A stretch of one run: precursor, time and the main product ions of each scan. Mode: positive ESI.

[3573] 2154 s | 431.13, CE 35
strong (>30%): 269.11
weak (<5%): 287.13

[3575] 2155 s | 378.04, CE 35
strong (>30%): 309.99

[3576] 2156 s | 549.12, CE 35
strong (>30%): 301.09
medium (5-30%): 463.09
weak (<5%): 530.98

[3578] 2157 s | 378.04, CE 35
strong (>30%): 309.97

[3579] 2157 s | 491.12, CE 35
strong (>30%): 287.11
weak (<5%): 473.07 395.11 329.10 257.23

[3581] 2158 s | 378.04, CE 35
strong (>30%): 309.97

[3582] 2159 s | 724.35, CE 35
strong (>30%): 680.26 383.19
medium (5-30%): 327.25 706.06 453.31 562.39 509.17 375.59 271.13 393.41 707.37 407.36 449.25 638.44
weak (<5%): 631.54 595.03 692.30 662.20 527.46 545.40 515.96 689.07 461.32 514.36 596.22 547.25 653.44 639.48 431.58 548.22 309.34 436.30 458.47 688.10 671.70 495.32

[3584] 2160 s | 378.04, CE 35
strong (>30%): 309.97

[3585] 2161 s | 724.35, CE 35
strong (>30%): 680.44 383.20 327.20
medium (5-30%): 706.32 665.01 449.23 561.69 639.51 562.47 696.65 663.41 546.24 665.68 509.28 285.23 669.32 705.40 271.19 563.30 702.06 393.12 527.54 637.36 580.20 667.63 516.08 707.03 417.44 623.13 407.28 643.67 545.34 414.44 548.42 489.05 259.24

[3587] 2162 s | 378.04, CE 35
strong (>30%): 309.97

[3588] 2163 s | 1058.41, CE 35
strong (>30%): 1014.40 393.40 895.77 491.23
medium (5-30%): 449.11 417.17 435.10 1040.59 407.28 473.24 703.31 789.16 577.19 351.22 988.70 594.81 497.22 369.06 461.24 896.66 379.24 679.00 539.20 685.05 615.27 864.36 595.43 844.33 521.39 972.06 361.26 888.41 661.39 1008.38 556.99 375.42

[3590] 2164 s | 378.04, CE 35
strong (>30%): 309.98

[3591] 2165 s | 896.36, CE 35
strong (>30%): 327.27 575.15 557.14 539.13 631.10 383.16
medium (5-30%): 393.17 613.14 351.20 595.12 805.20 271.13 823.02 641.13 843.28 787.13 435.21 861.28 769.10 417.22 483.15 851.32 337.16 521.25 501.11 877.42 473.31 369.13 449.25 878.46 577.11 407.30 721.29 599.12 295.14 325.22

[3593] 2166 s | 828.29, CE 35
strong (>30%): 405.21 339.12 447.14 423.21 381.19 283.14 349.14 429.25 363.18 357.13 551.04 533.17 509.07
medium (5-30%): 527.24 491.24 307.21 325.16 635.16 593.12 569.02 387.27 471.15 793.03 373.11 739.19 489.28 563.16 265.27 617.25 810.69 757.21 391.18 495.14 610.98 774.90 575.23

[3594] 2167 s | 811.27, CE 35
strong (>30%): 736.57 680.04
medium (5-30%): 737.44 666.07 788.62 722.59 787.81 793.13 680.96 801.67
weak (<5%): 727.65 794.11 308.18 728.44 456.25 723.46 666.90 538.36 671.17 439.32 780.41 421.28 626.36 555.33 609.35

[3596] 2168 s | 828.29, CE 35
strong (>30%): 405.12 339.20 381.13 283.14 447.13 423.21 349.18 363.20 429.20 357.11 551.15
medium (5-30%): 527.17 533.15 509.23 307.21 491.13 471.17 489.16 757.12 325.17 739.15 635.22 373.20 593.22 563.01 810.70 568.95 387.28 793.00 575.21 331.19 361.26 265.21 391.23 555.22 721.13

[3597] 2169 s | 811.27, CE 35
strong (>30%): 736.56 679.80 680.53
medium (5-30%): 737.43 722.65 788.59 787.86 665.86 666.56 793.37 801.73 727.70
weak (<5%): 792.76 794.15 723.48 308.16 728.45 456.29 671.53 555.26 780.47 609.37 538.35 439.29 421.30

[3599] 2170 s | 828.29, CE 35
strong (>30%): 405.15 339.14 381.25 447.17 283.12 423.17 349.24 357.20 509.18 429.23 363.12 533.14
medium (5-30%): 527.06 551.04 491.27 307.17 739.10 569.12 325.18 792.91 593.03 562.96 387.20 635.16 471.19 575.21 757.11 489.21 265.09 617.15 373.25 515.05 361.24 775.13 367.13 721.19

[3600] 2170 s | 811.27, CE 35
strong (>30%): 736.61
medium (5-30%): 680.54 679.81 788.16 666.07 737.48 723.17 722.42 793.60 801.66
weak (<5%): 789.07 727.75 792.71 308.24 728.52 538.27 666.90 555.38 439.15 456.26 421.35 626.38 609.17 794.53 671.20

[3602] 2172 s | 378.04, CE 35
strong (>30%): 309.99

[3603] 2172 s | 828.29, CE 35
strong (>30%): 339.19 405.23 381.22 283.08 349.15 447.13 357.19 423.21 551.11 363.15
medium (5-30%): 429.20 509.07 527.20 491.20 533.06 307.18 387.24 562.95 809.45 783.36 792.96 784.28 810.35 471.22 635.17 739.14 489.22 373.13 569.14 575.19 265.13 325.24 757.13 331.21 593.09 391.22

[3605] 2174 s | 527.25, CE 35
strong (>30%): 509.27 483.29
medium (5-30%): 465.28
weak (<5%): 441.27 279.22 289.07

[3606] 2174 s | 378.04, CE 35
strong (>30%): 309.97

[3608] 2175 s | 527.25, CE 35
strong (>30%): 509.24 483.30
medium (5-30%): 465.33
weak (<5%): 441.36 279.29 289.09

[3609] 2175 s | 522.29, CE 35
strong (>30%): 479.21 505.27 361.31 494.13 343.36 504.35
medium (5-30%): 435.14 345.36 437.12 481.65 402.91 478.32 490.02 446.23 500.30 342.67 467.18 419.17 413.07 475.23 466.17 453.11 341.17 440.09 418.46 360.07 492.48 448.30 400.30 320.11 300.03 353.21 334.13 317.65 369.11 365.89

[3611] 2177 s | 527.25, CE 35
strong (>30%): 509.24 483.29
medium (5-30%): 465.29
weak (<5%): 441.30 279.27 289.12

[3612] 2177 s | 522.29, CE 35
strong (>30%): 504.22 505.35 477.36 369.25 478.44 479.36 315.37 361.32 436.30 343.44 476.30
medium (5-30%): 418.24 507.40 463.23 490.57 467.31 371.18 316.13 353.47 196.23 435.51 311.07 400.44 437.77 404.25 508.40 394.28 486.36 439.95 412.25 449.22 186.01 466.27 364.32 344.89 420.33

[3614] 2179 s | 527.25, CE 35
strong (>30%): 509.27 483.30
medium (5-30%): 465.29
weak (<5%): 441.36 279.22 289.18

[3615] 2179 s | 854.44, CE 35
strong (>30%): 628.42 810.33 836.28 301.14 459.38
medium (5-30%): 358.17 302.11 835.55 357.13 809.26 692.11 691.26 647.92 603.38 639.32 644.15 477.27 621.52 811.48 783.27 556.29 818.23 585.48 627.25 817.22 643.17 495.30 668.31 620.85 564.06 606.05 800.73 766.23 456.01 765.21 673.55

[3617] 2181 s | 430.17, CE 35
strong (>30%): 231.19 189.09 273.13 377.02 255.12 248.09 359.10
medium (5-30%): 266.04 207.13 230.26 161.13 249.08 137.17 395.07 187.21 127.11 291.12 145.11 175.12 245.12
weak (<5%): 213.13 227.17 212.12 177.07 157.15 165.22 237.17 191.22 201.09 229.33 126.13 159.15 129.07 148.12 203.22 341.11

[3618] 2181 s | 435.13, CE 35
strong (>30%): 391.16
medium (5-30%): 349.15
weak (<5%): 373.14 271.15 227.15

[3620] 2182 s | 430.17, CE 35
strong (>30%): 189.09 273.12 231.25 377.03 255.13 266.12 248.07 230.64 359.01
medium (5-30%): 207.12 137.15 161.14 249.01 187.15 127.15 395.15 144.99 291.12 227.22 175.08
weak (<5%): 245.21 212.18 213.17 157.14 237.20 165.19 177.18 191.15 201.15 159.04 219.11 394.54 126.36 174.26 151.09 148.15

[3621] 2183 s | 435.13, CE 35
strong (>30%): 391.17
medium (5-30%): 349.17
weak (<5%): 373.23 227.13 271.11

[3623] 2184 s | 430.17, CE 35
strong (>30%): 231.00 189.08 273.19 377.12 255.11 248.05
medium (5-30%): 266.02 359.14 207.10 126.93 249.04 161.16 137.09 187.21 394.99 145.00 291.12
weak (<5%): 245.12 227.12 213.20 212.00 175.19 157.12 177.15 358.54 165.14 191.09 229.21 237.20 341.04 151.12 148.08 159.18 147.14 219.11 129.16

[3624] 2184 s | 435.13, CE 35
strong (>30%): 391.14
medium (5-30%): 349.20
weak (<5%): 373.22 271.17 227.16

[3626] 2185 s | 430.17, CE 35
strong (>30%): 231.00 189.08 273.14 377.02 255.16 248.06
medium (5-30%): 359.02 266.11 207.07 249.03 161.14 187.17 127.07 137.15 395.08 227.20 291.16 175.17 145.07
weak (<5%): 212.07 245.18 213.16 191.24 177.21 157.07 165.14 201.07 219.11 237.14 229.39 151.15 341.09 144.34 129.13 148.12 147.06

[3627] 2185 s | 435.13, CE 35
strong (>30%): 391.15
medium (5-30%): 349.20
weak (<5%): 373.26 271.13 227.16

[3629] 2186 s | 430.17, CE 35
strong (>30%): 231.06 189.11 273.11 377.06 255.12 248.05
medium (5-30%): 359.02 266.14 207.05 249.00 161.13 395.10 126.99 137.14 187.17 145.07 291.14 245.20 227.20
weak (<5%): 213.08 212.07 175.11 177.18 191.16 157.05 159.04 201.06 165.07 151.13 129.16 237.13 219.09 148.19 341.22 229.23 146.21

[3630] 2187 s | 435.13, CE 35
strong (>30%): 391.14
medium (5-30%): 349.19
weak (<5%): 373.22 271.07 227.15

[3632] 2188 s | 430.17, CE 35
strong (>30%): 231.00 189.10 273.18 377.03 255.13
medium (5-30%): 248.06 266.08 359.18 207.13 249.04 137.16 161.16 395.04 187.20 127.00 145.00 291.14 213.07
weak (<5%): 358.57 245.14 212.03 175.19 165.12 227.14 157.14 177.17 191.09 237.20 159.09 129.10 148.09 201.17 229.07 341.13 147.04 151.03

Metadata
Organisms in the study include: Glycyrrhiza glabra, Glycyrrhiza pallidiflora, Glycyrrhiza uralensis
Instrument: LTQ-FT (Thermo Fisher Scientific)
Run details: tissue: leaf; isolate: KDRI2022_SE34_GU0001; organism: Glycyrrhiza uralensis
Study: Comparison of leaf metabolits among Glycyrrhiza species
Accession: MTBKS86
